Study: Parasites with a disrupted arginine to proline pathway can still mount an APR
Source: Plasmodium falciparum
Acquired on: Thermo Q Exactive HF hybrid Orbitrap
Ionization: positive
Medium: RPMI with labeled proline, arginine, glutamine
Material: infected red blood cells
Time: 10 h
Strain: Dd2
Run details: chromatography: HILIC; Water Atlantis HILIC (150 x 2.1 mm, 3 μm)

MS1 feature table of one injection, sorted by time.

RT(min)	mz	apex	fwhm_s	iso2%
1.24	141.000	4.6e5	3	-
1.24	125.090	1.1e6	1	-
1.24	216.085	7.7e5	24	-
1.25	171.185	5.7e5	3	-
1.25	100.112	3.9e5	6	-
1.25	118.065	5.7e5	6	-
1.27	186.221	9.3e5	2	-
1.27	158.027	1.4e6	6	-
1.28	100.075	3.4e6	1	-
1.28	103.131	5.9e5	2	-
1.29	100.075	3.6e6	2	-
1.29	141.000	4.6e5	3	-
1.29	171.149	4.4e5	5	-
1.30	125.090	1.2e6	1	-
1.30	195.087	1.2e6	2	-
1.31	296.045	2.9e6	7	-
1.31	163.133	4.7e5	2	-
1.31	103.131	5.7e5	1	-
1.33	144.982	7.4e5	5	-
1.33	171.185	4.6e5	3	-
1.33	194.154	4.5e5	6	-
1.34	195.087	1.3e6	3	-
1.34	171.149	4.6e5	3	-
1.34	186.221	1.1e6	6	-
1.35	171.185	4.5e5	1	-
1.35	163.133	5.1e5	6	-
1.36	153.077	4.6e5	29	-
1.36	171.185	4.1e5	4	-
1.37	171.149	4.5e5	3	-
1.38	118.065	5.6e5	4	-
1.38	158.027	1.3e6	4	-
1.40	74.096	3.3e6	2	-
1.40	186.221	1.0e6	4	-
1.40	197.173	6.3e5	67	-
1.40	141.000	4.3e5	3	-
1.41	265.003	2.3e6	3	-
1.42	199.188	8.1e5	3	-
1.42	100.075	3.7e6	1	-
1.43	74.096	3.0e6	2	-
1.43	194.154	5.0e5	6	-
1.44	279.093	7.7e5	81	-
1.44	153.077	5.0e5	6	-
1.44	163.133	5.0e5	1	-
1.45	100.075	3.7e6	1	-
1.45	74.096	2.8e6	2	-
1.45	171.149	4.7e5	3	-
1.45	195.088	1.4e6	3	-
1.45	186.221	1.1e6	4	-
1.46	194.154	5.0e5	1	-
1.46	141.000	4.4e5	1	-
1.46	125.090	1.5e6	1	-
1.46	296.045	1.3e6	6	-
1.47	118.065	6.3e5	11	-
1.47	158.027	1.2e6	3	-
1.48	163.133	4.9e5	5	-
1.48	74.096	2.4e6	2	-
1.49	171.149	4.7e5	3	-
1.50	195.087	1.3e6	4	-
1.50	158.027	1.2e6	1	-
1.50	216.085	8.0e5	19	-
1.53	250.987	1.8e6	17	-
1.53	186.221	1.1e6	2	-
1.54	125.090	1.6e6	2	-
1.54	194.154	5.0e5	56	-
1.55	163.133	4.8e5	8	-
1.55	153.077	4.9e5	8	-
1.55	171.149	4.8e5	4	-
1.57	125.090	1.6e6	1	-
1.57	199.188	7.8e5	3	-
1.57	171.149	4.3e5	4	-
1.59	195.087	9.4e5	2	-
1.59	158.027	1.3e6	3	-
1.59	141.000	4.6e5	5	-
1.61	102.128	2.3e6	14	-
1.62	100.075	3.3e6	10	-
1.63	216.085	6.7e5	3	-
1.64	74.096	1.1e6	5	-
1.65	158.027	1.1e6	4	-
1.65	118.065	5.6e5	6	-
1.67	186.221	8.3e5	1	-
1.67	195.088	7.8e5	11	-
1.67	684.201	5.5e5	4	39
1.68	610.182	1.1e6	4	31
1.69	636.555	3.5e6	4	-
1.69	638.571	2.8e6	4	-
1.69	634.539	2.4e6	4	-
1.69	660.555	1.9e6	4	-
1.69	658.539	1.3e6	5	-
1.69	686.570	9.7e5	4	-
1.69	612.555	9.5e5	4	-
1.69	662.572	8.1e5	4	-
1.69	547.399	7.7e5	4	-
1.69	684.554	6.3e5	4	-
1.69	640.588	5.5e5	4	-
1.69	340.292	5.3e5	6	-
1.69	201.232	3.9e5	9	-
1.69	536.165	1.0e6	4	25
1.70	663.452	1.1e6	4	-
1.71	339.288	2.3e6	6	-
1.71	610.539	9.6e5	3	-
